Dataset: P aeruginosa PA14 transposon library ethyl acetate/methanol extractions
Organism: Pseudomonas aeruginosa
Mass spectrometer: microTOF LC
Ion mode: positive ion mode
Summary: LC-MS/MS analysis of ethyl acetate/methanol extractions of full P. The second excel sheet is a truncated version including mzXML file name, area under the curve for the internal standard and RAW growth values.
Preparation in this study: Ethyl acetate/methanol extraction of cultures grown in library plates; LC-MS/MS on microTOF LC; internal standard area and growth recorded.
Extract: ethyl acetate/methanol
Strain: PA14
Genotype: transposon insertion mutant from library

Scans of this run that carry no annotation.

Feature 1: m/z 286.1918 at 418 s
132.0796	10
146.0648	18
147.1052	15
156.0820	14
159.0663	16
174.0501	10
175.0652	89
176.0609	10
185.1100	14
186.0554	100
187.0570	35
188.0770	15
199.0967	15
200.0825	16
201.0758	11
202.0893	14
244.2627	12
284.1746	11
284.3188	14

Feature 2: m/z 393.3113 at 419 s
102.0728	5
109.1059	4
137.1299	5
149.0236	100
167.0334	12
220.2293	4
281.1736	8
357.3060	5
393.3056	12

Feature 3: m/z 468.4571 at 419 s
95.0875	5
102.0921	7
311.2965	49
312.3008	12
328.3215	24
368.3529	100
369.3614	24
370.3569	5

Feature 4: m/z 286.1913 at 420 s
144.0902	8
146.0648	22
147.0664	14
148.0729	8
158.0548	6
159.0661	9
174.0515	13
175.0649	69
176.0704	9
180.0885	7
184.0735	10
186.0544	100
187.0512	14
188.0699	26
192.0681	8
198.0950	9
200.0719	10
202.0890	14
203.0870	5
214.0866	9
284.1859	6
284.3327	9

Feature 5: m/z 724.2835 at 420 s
359.0503	5
415.1126	6
629.1880	4
667.2037	20
669.1975	5
683.2339	100
684.2338	26
685.2292	38
685.4442	7
686.2420	10

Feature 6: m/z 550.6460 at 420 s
111.1190	17
122.1078	28
137.1373	14
286.1870	13
297.3241	22
298.3438	100
299.3498	60
314.2080	14
363.2531	19
464.3040	19
466.6693	15
507.4687	13
511.2953	17
525.2646	21
547.7825	13
548.5945	19

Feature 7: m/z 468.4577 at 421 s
102.0916	12
116.0501	6
123.1198	5
267.2732	4
311.2935	51
312.2981	5
328.3208	13
368.3506	100
369.3604	19
427.3076	4

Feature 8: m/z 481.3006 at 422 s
116.0501	34
203.1501	46
293.1290	44
296.3022	34
396.1890	47
398.3615	34
434.3533	32
437.3267	49
439.2852	100
440.3027	54
455.2962	41
458.3069	37
460.3419	66
464.4129	41
477.3866	34
478.1668	58

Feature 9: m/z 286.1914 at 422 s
128.0450	11
132.0425	12
139.0921	8
146.0609	41
147.0625	12
158.0545	14
162.0540	10
174.0618	12
175.0649	59
176.0695	9
185.0833	13
186.0559	100
187.0596	11
188.0677	60
196.0723	19
198.0997	12
200.0943	14
201.0841	21
202.0908	21
251.0928	17
258.1512	10
268.1701	20
274.0682	10
278.8585	10
284.1141	7
284.3347	9

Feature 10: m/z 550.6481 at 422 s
138.0566	20
165.0700	25
297.0817	20
298.3470	100
299.3541	29
409.3128	16
433.2538	14
503.4409	14
507.2993	36
508.2927	12
511.3013	80
512.2851	17
527.4319	21
529.3365	16
530.3489	20
547.3935	22

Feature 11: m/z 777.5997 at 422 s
122.0794	25
175.0938	29
217.2124	19
219.1738	100
222.1532	19
255.1593	19
270.1884	17
286.1913	36
288.1955	33
289.2027	19
307.2302	19
313.1349	22
314.1908	11
316.2443	26
329.0899	16
330.2588	20
371.2582	22
400.2338	18
411.2364	26
437.2861	21
438.3076	20
439.3079	16
441.3075	47
444.3331	15
497.0969	17
497.4096	18
587.3935	22
591.4168	15
643.3194	22
675.7273	24
774.5791	23

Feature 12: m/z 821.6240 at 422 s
175.0938	17
178.1602	20
211.0937	17
219.1047	23
257.2303	21
260.1829	20
272.1932	23
286.1913	31
287.1793	39
288.2015	19
301.1384	21
330.2862	11
338.3465	17
341.3428	19
365.2892	18
398.2979	15
404.3503	17
429.2519	64
429.3439	21
431.2504	18
453.3942	17
469.4815	18
481.2827	100
482.2801	52
485.3217	36
486.3400	13
553.3148	19
647.5295	21
